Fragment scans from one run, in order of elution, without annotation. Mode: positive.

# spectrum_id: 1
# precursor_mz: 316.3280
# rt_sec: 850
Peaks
57.0729:5.0
70.0684:16.1
71.0742:5.9
81.0760:12.4
85.1031:13.3
86.0584:12.0
88.0806:82.4
88.1124:7.2
89.0764:5.0
93.0751:5.4
95.0871:4.8
102.0938:13.1
106.0900:100.0
107.0927:5.4
115.9689:4.8
162.0343:4.8
163.0118:5.9
167.0359:5.0
192.9856:6.8
193.8694:5.2
219.1049:5.2
232.2092:5.4
239.2075:7.6
263.1674:5.2
272.3130:7.4
298.3189:42.9
299.3217:19.6
316.3258:79.0

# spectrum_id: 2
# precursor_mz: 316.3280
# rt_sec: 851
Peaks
66.0418:6.4
69.0471:7.6
70.0680:27.6
88.0785:100.0
89.0819:11.9
100.0788:7.1
106.0903:57.5
116.9767:5.5
118.9097:5.5
129.9471:5.9
132.9097:5.5
135.0813:9.7
149.0349:6.4
178.9886:7.1
181.0198:7.8
213.1212:5.2
237.1237:5.2
255.2901:5.5
260.1206:14.0
272.2943:5.5
273.3105:5.2
298.3132:5.7
298.3294:8.8
300.3240:6.9
316.3255:33.5

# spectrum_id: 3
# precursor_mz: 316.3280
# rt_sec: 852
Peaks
70.0606:7.2
70.0684:37.6
71.0698:6.3
71.0882:11.9
88.0797:100.0
88.9288:7.7
91.0594:5.2
98.9686:4.4
100.0825:4.4
102.0912:12.9
105.0736:6.7
106.0895:71.2
107.0898:10.4
122.0970:4.8
122.9276:4.4
135.0748:4.2
136.0307:5.6
166.1315:5.4
202.0506:10.4
251.1392:4.2
259.2689:4.2
280.2972:5.0
298.3215:21.9

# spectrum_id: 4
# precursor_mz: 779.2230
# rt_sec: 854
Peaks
283.0537:0.6
343.0226:0.6
765.5570:0.5
779.2191:100.0

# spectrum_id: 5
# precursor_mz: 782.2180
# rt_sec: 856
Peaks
780.1901:1.2
780.2179:1.5
780.2396:1.0
782.2144:100.0

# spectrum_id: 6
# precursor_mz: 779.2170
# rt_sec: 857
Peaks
267.0085:0.7
269.0014:0.7
281.0512:0.5
282.0609:0.6
355.0679:0.6
357.0689:0.7
779.2189:100.0

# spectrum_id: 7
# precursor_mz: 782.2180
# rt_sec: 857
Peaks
780.2178:100.0

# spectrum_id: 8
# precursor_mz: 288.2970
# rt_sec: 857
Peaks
70.0673:20.2
71.0736:5.2
71.0885:7.8
85.1041:4.9
88.0790:100.0
89.0794:2.3
102.0949:11.7
103.1021:7.3
106.0904:48.7
107.0899:4.9
108.8534:18.3
132.9905:2.7
133.0171:7.3
150.0652:11.9
151.0925:4.0
176.1059:3.7
176.9897:5.5
178.9718:7.7
179.0063:7.2
192.9796:6.3
195.0013:3.8
203.0030:2.4
203.0183:2.8
204.0178:3.8
205.0190:3.2
214.9910:2.5
223.0238:2.5
226.2553:10.3
226.2683:2.9
248.9811:10.2
248.9923:5.2
250.9788:7.0
252.9438:2.5
254.9199:6.2
270.2725:32.0
288.2928:37.5

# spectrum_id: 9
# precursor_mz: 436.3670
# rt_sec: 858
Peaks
91.0573:100.0
92.0603:3.5
106.0675:5.3
165.0753:6.3
166.0826:10.7
181.1052:15.1

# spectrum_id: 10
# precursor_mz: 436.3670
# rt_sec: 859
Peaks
91.0572:100.0
92.0585:2.9
106.0686:7.0
120.0841:2.7
165.0734:6.4
166.0817:12.8
167.0850:3.2
179.0894:2.8
181.1047:12.3
182.1081:2.9

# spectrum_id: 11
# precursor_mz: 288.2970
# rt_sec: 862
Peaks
69.0703:4.9
70.0678:82.2
71.0922:17.9
86.0654:3.6
86.1060:7.4
88.0794:91.8
89.0862:5.3
102.0923:16.3
106.0887:100.0
107.0866:7.2
107.0952:8.6
107.9915:5.9
123.0790:4.9
135.0031:4.1
149.0891:5.1
178.9669:7.9
179.0141:8.4
184.1700:3.8
204.0257:5.1
204.2031:3.9
205.0283:3.9
225.1044:4.9
226.2669:4.8
240.9681:3.8
244.2629:5.1
248.9915:7.1
250.9722:13.3
250.9932:5.6
254.9283:3.8
268.9706:9.9
268.9919:3.9
270.2859:13.8
271.2930:8.6
288.2959:90.8

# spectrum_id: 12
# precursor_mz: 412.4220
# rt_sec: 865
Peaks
212.2415:23.5
213.2477:2.5
227.2042:7.9
230.2529:100.0
231.2575:10.7
394.4145:2.2

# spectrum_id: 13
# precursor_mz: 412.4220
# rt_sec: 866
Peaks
95.0891:2.1
212.2421:24.7
213.2446:3.5
227.2053:9.7
230.2533:100.0
231.2577:12.1

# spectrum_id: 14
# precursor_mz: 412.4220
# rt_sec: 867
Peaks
95.0891:2.3
212.2415:28.1
213.2440:4.0
227.2056:10.1
230.2533:100.0
231.2560:14.8
394.4070:2.5

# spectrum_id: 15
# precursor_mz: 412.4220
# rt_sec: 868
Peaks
95.0894:3.1
212.2411:25.1
213.2469:3.7
226.2251:2.3
227.2057:11.3
230.2530:100.0
231.2569:12.6
394.4106:2.9

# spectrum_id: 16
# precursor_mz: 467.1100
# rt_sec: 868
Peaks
71.0525:1.9
85.0147:1.9
97.1000:1.8
100.0347:1.6
102.0974:2.6
146.1042:1.7
200.2456:2.1
213.1238:1.6
267.0196:2.5
298.3093:4.3
394.4585:3.8
440.2461:2.2
467.1102:100.0

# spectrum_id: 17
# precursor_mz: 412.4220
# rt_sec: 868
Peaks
95.0893:2.7
212.2428:23.7
213.2460:4.0
227.2054:9.3
230.2527:100.0
231.2565:11.0
394.4200:2.3

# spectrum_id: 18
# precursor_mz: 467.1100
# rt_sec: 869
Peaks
74.0965:1.7
109.1044:1.7
121.1067:1.6
123.1180:1.9
139.0670:1.8
147.0666:1.7
148.0901:1.7
200.2328:2.7
200.2486:1.6
269.1406:1.9
286.8322:1.8
349.2026:2.2
363.4274:1.5
401.2190:4.0
413.1996:2.2
420.2836:2.3
429.1631:1.5
444.7723:1.5
467.1134:100.0

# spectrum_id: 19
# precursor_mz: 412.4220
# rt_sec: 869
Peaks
116.0557:2.5
212.2430:21.2
213.2444:3.3
226.2221:2.3
227.2050:6.0
230.2530:100.0
231.2560:13.5

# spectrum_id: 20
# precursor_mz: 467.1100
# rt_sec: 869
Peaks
102.0974:1.3
130.1270:1.3
142.9958:1.4
143.9729:1.3
197.0751:2.2
198.2176:3.6
200.2403:1.5
219.0620:1.3
219.9046:1.3
230.2555:1.9
258.0392:1.3
266.1288:1.4
298.3148:10.0
299.3190:1.3
402.2355:1.6
403.4886:1.5
424.3938:1.4
443.7414:1.8
467.1087:100.0

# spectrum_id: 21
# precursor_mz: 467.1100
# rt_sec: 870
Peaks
85.0668:1.7
89.9429:3.9
119.0900:1.9
146.1041:1.7
149.0454:5.0
151.0487:1.8
191.9736:1.7
200.2541:1.7
242.2546:1.8
275.0884:2.3
298.3077:3.6
310.6607:3.3
330.2790:1.8
374.3170:1.8
406.1839:2.4
436.2216:1.7
467.1120:100.0

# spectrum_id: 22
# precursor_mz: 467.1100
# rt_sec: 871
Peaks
79.0587:3.3
102.0978:3.2
109.1135:4.0
165.1287:2.8
198.2140:3.7
199.0369:4.2
201.2484:3.7
208.0296:8.5
213.0155:2.8
224.0233:3.1
240.2293:6.7
262.0527:4.9
270.2316:2.8
270.2893:2.8
280.3029:3.5
281.3039:2.8
284.3022:2.8
298.3176:5.3
348.1080:2.9
385.0688:2.8
407.4135:3.2
467.1065:100.0

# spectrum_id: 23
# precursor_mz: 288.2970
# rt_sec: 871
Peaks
57.0700:3.1
70.0692:24.5
83.0901:2.9
85.0943:9.0
86.1099:2.8
88.0789:80.3
89.0813:3.2
106.0889:100.0
107.0935:3.1
115.0094:3.5
133.0823:4.5
148.1179:7.2
149.0822:3.3
151.1263:4.9
166.9807:3.2
173.0828:3.8
178.9686:2.9
188.9849:6.5
192.9744:4.3
203.0015:2.8
203.9800:2.9
205.9035:2.9
209.1019:3.2
222.9284:7.2
222.9454:7.9
244.2628:3.3
244.9149:3.7
248.9981:15.7
250.9988:3.5
270.2876:17.3
275.1859:3.3
288.2991:27.0

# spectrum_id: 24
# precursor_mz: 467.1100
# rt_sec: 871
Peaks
70.0660:5.3
82.0738:5.8
101.0603:17.8
110.0958:7.1
159.1197:7.3
171.1165:6.4
180.1957:8.9
185.1052:5.3
200.1115:5.1
200.2446:5.8
201.2404:6.9
240.2413:4.9
252.2635:5.8
299.3213:10.4
450.0113:8.0
453.3328:4.9
467.1093:100.0

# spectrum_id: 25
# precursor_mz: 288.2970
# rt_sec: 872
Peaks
55.0561:5.1
70.0679:63.1
71.0858:3.5
85.1004:8.2
86.1091:3.8
88.0781:100.0
89.0850:8.2
98.1052:3.6
106.0891:95.9
125.0977:8.2
147.0864:3.9
149.1221:3.6
151.0794:3.9
151.1328:4.1
174.1349:3.5
178.9682:3.5
179.0042:3.4
179.0899:3.6
184.0800:4.2
210.2157:3.4
222.9520:3.4
223.0367:6.3
226.2555:3.8
238.9371:3.8
241.9562:4.5
244.2654:4.4
245.2645:20.4
249.0060:4.2
249.1948:3.5
250.9689:10.2
266.9926:4.2
267.0113:4.2
268.9854:6.0
270.2758:10.1
271.2969:3.8
288.2980:56.1

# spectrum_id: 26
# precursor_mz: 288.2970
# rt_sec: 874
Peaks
70.0682:51.8
71.0879:3.1
71.0941:4.8
85.1048:12.0
87.0439:3.4
88.0512:3.1
88.0786:100.0
89.0846:3.3
102.0974:30.7
105.0760:4.1
106.0935:58.4
109.0519:28.4
123.9123:3.4
134.0990:4.1
151.1269:6.6
179.0013:6.8
179.0768:3.3
194.9996:3.3
207.0004:3.4
211.0039:5.7
215.1364:4.3
222.9505:3.3
226.2529:6.7
226.8967:3.1
228.1646:3.1
232.0743:3.1
244.2576:3.7
247.0356:3.4
248.9961:13.3
250.9729:14.5
250.9939:2.2
270.2841:6.3
288.2947:29.4

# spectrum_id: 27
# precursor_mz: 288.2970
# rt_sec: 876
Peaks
58.0672:3.7
65.9934:4.0
70.0686:49.2
71.0885:17.1
88.0798:100.0
102.1020:4.6
106.0896:81.7
107.0953:5.2
117.0716:7.2
120.0884:3.8
120.1621:5.1
165.1185:5.1
166.8790:4.2
179.0068:4.0
187.0722:4.6
191.1759:3.5
194.9655:8.3
195.0579:3.4
196.0030:3.7
205.0336:3.4
205.1124:3.4
210.0170:3.4
221.9640:3.4
223.0345:3.5
223.9739:3.8
247.0110:7.8
247.0307:5.8
248.9852:4.0
250.9740:10.3
251.0014:3.5
268.2708:3.5
270.2836:28.6
271.2835:4.5

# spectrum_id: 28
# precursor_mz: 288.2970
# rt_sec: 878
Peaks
70.0667:49.1
71.0876:3.3
85.1099:9.5
86.0634:3.4
88.0795:100.0
90.0830:5.8
102.0901:10.1
102.1013:5.5
106.0878:61.2
151.0883:3.3
178.9776:3.3
179.0007:4.3
194.9591:10.4
203.0078:5.1
205.0196:4.7
226.2568:5.1
228.1190:18.3
248.1929:5.1
248.9816:5.0
248.9943:3.3
249.0990:3.1
250.0025:5.5
250.9785:8.1
254.2544:3.8
258.8986:3.8
270.2843:3.3
288.2960:53.6

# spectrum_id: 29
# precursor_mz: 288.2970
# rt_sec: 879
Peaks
51.0274:5.5
70.0698:35.0
71.0557:6.5
86.0679:4.9
88.0789:100.0
91.0586:4.9
102.0958:13.1
106.0898:63.5
107.0889:4.3
148.1017:7.7
150.0677:3.9
151.1225:6.3
160.1062:4.8
175.1347:3.8
178.9711:6.1
179.0054:4.4
189.1136:3.9
191.9957:3.9
222.9358:4.3
224.2428:3.8
226.2696:3.9
244.2751:13.5
248.9827:3.8
249.0132:4.1
251.0321:5.1
259.1292:6.3
267.0060:12.3
270.2828:13.6
288.2960:35.7

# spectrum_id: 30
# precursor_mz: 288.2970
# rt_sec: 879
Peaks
68.0514:7.6
70.0672:38.5
71.0885:4.2
85.1005:5.7
86.0649:13.0
88.0778:94.6
102.0984:5.5
103.1020:5.2
106.0897:100.0
107.0777:4.0
108.0922:3.8
116.9812:5.2
121.9121:5.0
124.0829:3.8
149.0802:3.8
153.0070:3.8
158.9043:3.8
179.9725:4.0
188.1483:6.4
190.9173:3.8
191.0967:4.0
192.9809:3.8
194.9536:15.9
203.1081:4.0
205.0118:8.8
207.0197:3.8
219.9860:4.2
222.9337:6.8
222.9490:8.1
224.9120:4.7
225.0303:4.2
248.0093:4.3
250.9654:8.0
250.9869:4.0
270.2763:12.8
288.2986:32.1

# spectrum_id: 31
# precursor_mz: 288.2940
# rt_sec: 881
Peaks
57.0732:5.9
68.0264:5.8
68.0521:4.2
70.0688:33.5
72.0266:4.0
85.1013:3.2
88.0782:67.8
89.0755:3.2
89.0837:3.3
98.0990:3.2
99.1198:3.2
102.0982:7.6
106.0893:66.7
107.0978:3.7
120.0480:4.3
124.0908:3.5
131.0738:5.0
133.0175:3.0
140.8842:3.0
146.0704:4.8
150.9994:3.7
151.0212:5.0
151.0634:4.7
179.0078:6.6
181.0955:11.9
188.1292:3.3
222.9418:38.2
223.1454:12.6
226.2590:15.4
228.1305:5.7
248.9949:13.3
252.9527:11.8
261.1452:4.3
268.9926:4.0
270.2842:15.6
288.2970:100.0

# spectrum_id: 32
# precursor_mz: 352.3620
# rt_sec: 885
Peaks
69.0729:1.0
84.0845:0.9
85.1040:0.7
86.0997:27.9
87.1043:1.3
95.0887:0.7
140.1103:1.3
142.1277:1.2
156.1415:2.5
170.1570:0.8
184.1712:0.6
352.3638:100.0

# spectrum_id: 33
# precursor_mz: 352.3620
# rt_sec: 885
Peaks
69.0714:0.6
84.0833:1.3
86.0992:26.8
87.1060:0.5
112.0773:1.6
140.1126:0.8
142.1244:1.5
156.1436:1.1
170.1584:0.7
184.1741:0.9
213.0111:0.8
352.3637:100.0

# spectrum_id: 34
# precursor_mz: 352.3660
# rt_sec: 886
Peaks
81.0758:0.8
84.0842:1.4
86.0992:32.1
87.1061:1.1
95.0862:0.8
112.0805:0.8
140.1105:1.4
142.1276:1.6
154.1224:0.7
156.1419:2.5
170.9849:0.9
213.0100:0.8
270.0662:0.8
352.3639:100.0

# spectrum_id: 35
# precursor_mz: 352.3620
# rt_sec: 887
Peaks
81.0726:0.8
85.1054:0.6
86.0994:19.0
87.1020:0.8
95.0833:0.5
100.0726:0.6
112.0817:0.5
140.1112:1.5
142.1273:1.0
156.1397:1.8
170.1508:0.5
170.1644:0.6
174.0802:0.8
188.0231:0.6
219.7785:0.8
267.0010:0.6
270.0673:1.2
352.3621:100.0

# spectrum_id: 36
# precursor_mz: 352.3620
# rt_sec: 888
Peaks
69.0712:1.5
85.0516:0.6
86.1003:26.7
87.1051:2.6
99.0677:0.7
105.9571:1.5
112.0766:1.3
113.0833:0.9
129.9568:0.7
142.1244:1.1
170.1637:0.7
211.0067:0.7
211.0951:0.5
212.0100:1.3
270.0637:0.7
352.3644:100.0

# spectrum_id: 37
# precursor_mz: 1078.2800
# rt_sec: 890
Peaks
1077.2802:89.1
1078.2793:100.0

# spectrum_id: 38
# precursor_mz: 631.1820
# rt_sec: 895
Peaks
267.0074:0.6
570.0740:0.6
631.1824:100.0

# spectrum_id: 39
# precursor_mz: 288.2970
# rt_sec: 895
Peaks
70.0678:33.2
71.0859:3.0
88.0797:100.0
89.0821:12.1
91.0573:3.0
102.0957:6.7
103.0981:11.1
106.0901:93.0
107.0904:3.0
109.0755:3.5
119.0726:3.4
119.0934:3.1
123.1153:2.9
132.0895:2.9
140.9779:3.0
148.0856:2.9
150.0672:15.4
192.9870:12.0
205.0281:3.4
222.9317:2.9
224.0365:17.2
226.2659:11.4
243.1009:9.0
244.2724:7.0
245.1321:2.9
248.9890:6.7
249.9742:3.1
249.9965:3.1
250.2193:2.9
250.9685:3.9
265.0268:2.9
270.2867:11.7
271.2997:7.6

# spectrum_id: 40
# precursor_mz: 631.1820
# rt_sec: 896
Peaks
281.0577:0.6
631.1799:100.0
